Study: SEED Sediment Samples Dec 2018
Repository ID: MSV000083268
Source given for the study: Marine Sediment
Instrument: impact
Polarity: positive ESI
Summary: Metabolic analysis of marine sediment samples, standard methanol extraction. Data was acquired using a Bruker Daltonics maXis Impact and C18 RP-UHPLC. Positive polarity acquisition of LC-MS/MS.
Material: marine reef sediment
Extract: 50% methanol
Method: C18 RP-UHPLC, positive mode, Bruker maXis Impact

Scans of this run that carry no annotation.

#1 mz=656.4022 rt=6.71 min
+++ (above 25% of base peak): m/z 656.402
++ (5-25%): m/z 307.265
+ (below 5%): m/z 654.894,653.893,653.402,599.352,590.864,590.368,507.286,308.270,177.112,144.076,133.084

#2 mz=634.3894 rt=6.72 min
+++ (above 25% of base peak): m/z 634.390
++ (5-25%): m/z 307.265
+ (below 5%): m/z 631.381,577.336,568.851,568.348,343.219,308.265,263.236,109.100,89.060

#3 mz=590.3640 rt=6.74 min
+++ (above 25% of base peak): m/z 590.363
++ (5-25%): m/z 307.262
+ (below 5%): m/z 533.811,533.309,525.328,524.823,524.325,308.268,177.108,133.088,123.118,89.059

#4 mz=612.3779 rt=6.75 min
+++ (above 25% of base peak): m/z 612.376
+ (below 5%): m/z 546.843,546.335,524.325,308.266,307.261,133.088,102.068,89.060

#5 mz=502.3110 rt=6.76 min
+++ (above 25% of base peak): m/z 502.309
++ (5-25%): m/z 307.263
+ (below 5%): m/z 500.299,133.085,95.084,81.072

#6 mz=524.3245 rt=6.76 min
+++ (above 25% of base peak): m/z 524.324
++ (5-25%): m/z 307.262
+ (below 5%): m/z 245.225

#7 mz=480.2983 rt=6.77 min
+++ (above 25% of base peak): m/z 480.298
++ (5-25%): m/z 459.936,307.269,95.084

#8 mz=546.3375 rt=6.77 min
+++ (above 25% of base peak): m/z 546.337
++ (5-25%): m/z 543.379,307.263
+ (below 5%): m/z 544.377,543.335,308.267,246.231,149.134,133.087,124.081,119.087,95.086,89.058,67.059

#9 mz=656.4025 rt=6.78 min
+++ (above 25% of base peak): m/z 656.403
++ (5-25%): m/z 590.362
+ (below 5%): m/z 612.385,590.858,585.394,309.264,308.264,307.263,158.965

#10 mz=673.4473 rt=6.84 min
+++ (above 25% of base peak): m/z 673.449
+ (below 5%): m/z 671.453,607.869,336.920,262.923,227.202,226.949,216.926,200.951

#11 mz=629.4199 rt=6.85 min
+++ (above 25% of base peak): m/z 227.201
++ (5-25%): m/z 563.846,563.348,288.922,228.199

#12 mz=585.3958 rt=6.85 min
+++ (above 25% of base peak): m/z 227.200
++ (5-25%): m/z 519.316,228.205,128.953,89.060
+ (below 5%): m/z 558.018,80.950

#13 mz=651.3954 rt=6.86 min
+++ (above 25% of base peak): m/z 651.394
++ (5-25%): m/z 648.872,586.357,585.854,585.349,307.264,227.202
+ (below 5%): m/z 158.967

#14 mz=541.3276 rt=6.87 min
+++ (above 25% of base peak): m/z 541.326
++ (5-25%): m/z 227.200
+ (below 5%): m/z 475.786,475.288,228.203

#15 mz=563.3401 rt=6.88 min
+++ (above 25% of base peak): m/z 563.340
++ (5-25%): m/z 497.804,497.300,227.201
+ (below 5%): m/z 560.835,529.156,505.285,475.283,453.270,228.203,128.953

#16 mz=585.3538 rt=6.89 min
+++ (above 25% of base peak): m/z 585.354,519.311
++ (5-25%): m/z 558.017,519.820,497.295,475.791,475.286,453.276,227.200
+ (below 5%): m/z 527.294,128.954

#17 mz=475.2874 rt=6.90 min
+++ (above 25% of base peak): m/z 475.287
++ (5-25%): m/z 227.200
+ (below 5%): m/z 472.775,472.278,333.186,229.207,228.204,133.087,89.058

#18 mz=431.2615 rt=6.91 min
+++ (above 25% of base peak): m/z 431.260,227.200
++ (5-25%): m/z 428.755,228.205,196.084,89.060
+ (below 5%): m/z 429.312,428.252,321.122,277.097,233.070,218.098,174.070,133.084,109.101,95.085

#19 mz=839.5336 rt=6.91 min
+++ (above 25% of base peak): m/z 839.534
+ (below 5%): m/z 707.456,227.200

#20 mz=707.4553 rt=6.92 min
+++ (above 25% of base peak): m/z 707.456
+ (below 5%): m/z 707.904,707.811

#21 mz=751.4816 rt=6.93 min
+++ (above 25% of base peak): m/z 751.482

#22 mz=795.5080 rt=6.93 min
+++ (above 25% of base peak): m/z 795.507
+ (below 5%): m/z 663.429

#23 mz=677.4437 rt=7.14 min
+++ (above 25% of base peak): m/z 677.443
++ (5-25%): m/z 200.952
+ (below 5%): m/z 307.268,216.923

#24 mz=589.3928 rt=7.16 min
+++ (above 25% of base peak): m/z 589.393
+ (below 5%): m/z 558.014,206.894,200.952,190.920,128.953

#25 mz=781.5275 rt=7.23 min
+++ (above 25% of base peak): m/z 781.529,276.230
+ (below 5%): m/z 277.233,200.951,158.963

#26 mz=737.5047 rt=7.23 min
+++ (above 25% of base peak): m/z 737.503
+ (below 5%): m/z 307.265,128.952,75.634

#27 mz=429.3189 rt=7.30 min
+++ (above 25% of base peak): m/z 429.319
++ (5-25%): m/z 311.295
+ (below 5%): m/z 312.303,90.980

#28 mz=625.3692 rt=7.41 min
+++ (above 25% of base peak): m/z 623.032,622.029
++ (5-25%): m/z 540.007
+ (below 5%): m/z 558.015,541.009,477.989,475.994,455.988,393.972,331.955

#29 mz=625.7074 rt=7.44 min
+++ (above 25% of base peak): m/z 623.033,622.030
++ (5-25%): m/z 625.704,624.034,559.023,558.017,541.009,540.008,477.989,475.990,455.987,393.974
+ (below 5%): m/z 542.011,478.990,415.978,413.982,351.959,331.954,290.929,274.934,269.940

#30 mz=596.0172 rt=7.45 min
+++ (above 25% of base peak): m/z 596.020
++ (5-25%): m/z 200.955
+ (below 5%): m/z 593.351,592.839,319.226,318.221,307.259

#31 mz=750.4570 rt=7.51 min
+++ (above 25% of base peak): m/z 750.456
+ (below 5%): m/z 747.483,724.430,684.917,684.416,393.195,352.899,308.269,307.263,263.240,232.913,226.949,216.924,177.114,133.085,124.080,89.054,87.044

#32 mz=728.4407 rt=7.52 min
+++ (above 25% of base peak): m/z 728.443
+ (below 5%): m/z 662.919,662.410,308.267,307.263,263.236,226.951,216.921,158.963,133.088

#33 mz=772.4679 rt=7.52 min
+++ (above 25% of base peak): m/z 772.468
+ (below 5%): m/z 769.455,706.931,706.428,307.260,232.910,226.952,188.096,133.085,128.952

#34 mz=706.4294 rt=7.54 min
+++ (above 25% of base peak): m/z 706.428
++ (5-25%): m/z 307.263
+ (below 5%): m/z 703.939,644.008,308.265,227.956,226.949,200.953,177.114,174.952,158.965,128.951,80.949

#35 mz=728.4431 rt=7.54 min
+++ (above 25% of base peak): m/z 728.442
+ (below 5%): m/z 662.407,396.871,307.266,255.230,226.953,216.922,200.954,140.068

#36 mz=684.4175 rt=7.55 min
+++ (above 25% of base peak): m/z 684.414
+ (below 5%): m/z 681.407,648.395,508.279,507.272,307.263,226.951,216.922,99.044

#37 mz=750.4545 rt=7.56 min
+++ (above 25% of base peak): m/z 750.454
++ (5-25%): m/z 684.919,684.418,507.274,307.261,226.951
+ (below 5%): m/z 747.486,686.419,308.264,218.919,216.921,200.955,158.962

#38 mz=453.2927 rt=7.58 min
+++ (above 25% of base peak): m/z 453.292

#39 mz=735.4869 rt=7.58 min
+++ (above 25% of base peak): m/z 735.487
++ (5-25%): m/z 305.246
+ (below 5%): m/z 706.421,394.882,226.950,200.960,90.978

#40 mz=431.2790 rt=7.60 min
+++ (above 25% of base peak): m/z 431.279
++ (5-25%): m/z 158.963,90.976

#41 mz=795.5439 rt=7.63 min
+++ (above 25% of base peak): m/z 795.545
+ (below 5%): m/z 200.953

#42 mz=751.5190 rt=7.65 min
+++ (above 25% of base peak): m/z 751.518
+ (below 5%): m/z 226.952

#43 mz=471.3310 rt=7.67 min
+++ (above 25% of base peak): m/z 471.329
++ (5-25%): m/z 468.342,90.977
+ (below 5%): m/z 158.965

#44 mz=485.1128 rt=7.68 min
+++ (above 25% of base peak): m/z 485.112
+ (below 5%): m/z 158.964

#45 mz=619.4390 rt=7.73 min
+++ (above 25% of base peak): m/z 619.439
++ (5-25%): m/z 558.016,540.005,477.989
+ (below 5%): m/z 602.022,541.005,475.994,457.984,455.986,415.973,413.974,395.969,393.970,373.966,353.956,351.959,333.946,331.953,329.959,291.938,290.929,289.945

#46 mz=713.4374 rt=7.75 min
+++ (above 25% of base peak): m/z 713.440
++ (5-25%): m/z 519.269,158.964
+ (below 5%): m/z 644.020,226.951

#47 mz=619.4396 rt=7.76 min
+++ (above 25% of base peak): m/z 619.439,540.006
++ (5-25%): m/z 558.015,477.990,475.996,455.986,415.972,413.979,393.969
+ (below 5%): m/z 602.025,597.021,596.691,541.010,457.982,416.954,395.962,353.956,351.960,331.955,291.937,289.943,269.937

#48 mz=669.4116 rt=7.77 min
+++ (above 25% of base peak): m/z 669.412
+ (below 5%): m/z 627.036,622.029,283.264,216.921,200.952,190.927,158.962,64.981

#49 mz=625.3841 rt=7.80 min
+++ (above 25% of base peak): m/z 625.384,623.031,622.028
++ (5-25%): m/z 540.006,477.989
+ (below 5%): m/z 558.015,541.008,475.994,455.988,415.974,393.971

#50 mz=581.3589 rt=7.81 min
+++ (above 25% of base peak): m/z 581.358
+ (below 5%): m/z 308.265,307.262,133.086

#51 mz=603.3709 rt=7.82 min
+++ (above 25% of base peak): m/z 603.371
+ (below 5%): m/z 600.355,559.337,307.260,289.251,216.921,208.894,200.955

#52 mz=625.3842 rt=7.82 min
+++ (above 25% of base peak): m/z 622.028
++ (5-25%): m/z 623.032,540.006
+ (below 5%): m/z 625.386,558.019,541.008,477.988,475.994,393.970

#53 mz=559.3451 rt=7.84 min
+++ (above 25% of base peak): m/z 559.345
+ (below 5%): m/z 307.263,95.085,89.061

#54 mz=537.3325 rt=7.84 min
+++ (above 25% of base peak): m/z 537.332
+ (below 5%): m/z 308.265,307.263,200.952,95.085

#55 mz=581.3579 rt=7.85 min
+++ (above 25% of base peak): m/z 581.358
++ (5-25%): m/z 515.317
+ (below 5%): m/z 515.821,226.950,216.916

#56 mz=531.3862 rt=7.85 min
+++ (above 25% of base peak): m/z 531.386
++ (5-25%): m/z 307.259
+ (below 5%): m/z 308.264,200.952,109.099,95.087,80.948

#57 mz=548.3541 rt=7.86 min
+++ (above 25% of base peak): m/z 515.822,515.319
++ (5-25%): m/z 546.489,545.396,516.829,516.322,307.263
+ (below 5%): m/z 528.474,309.280,90.976

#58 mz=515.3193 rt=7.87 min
+++ (above 25% of base peak): m/z 515.319
+ (below 5%): m/z 307.262,133.088

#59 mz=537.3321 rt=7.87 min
+++ (above 25% of base peak): m/z 537.331
+ (below 5%): m/z 307.262,216.924,200.954,133.085

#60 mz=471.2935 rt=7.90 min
+++ (above 25% of base peak): m/z 471.291
+ (below 5%): m/z 307.265,200.952,183.076,140.069,89.061

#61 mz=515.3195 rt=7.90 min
+++ (above 25% of base peak): m/z 515.320
++ (5-25%): m/z 283.264

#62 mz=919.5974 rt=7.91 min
+++ (above 25% of base peak): m/z 919.598

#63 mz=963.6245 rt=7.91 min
+++ (above 25% of base peak): m/z 963.625
+ (below 5%): m/z 961.604,875.570,831.556,831.502,420.879,308.263,304.259,226.952,216.920
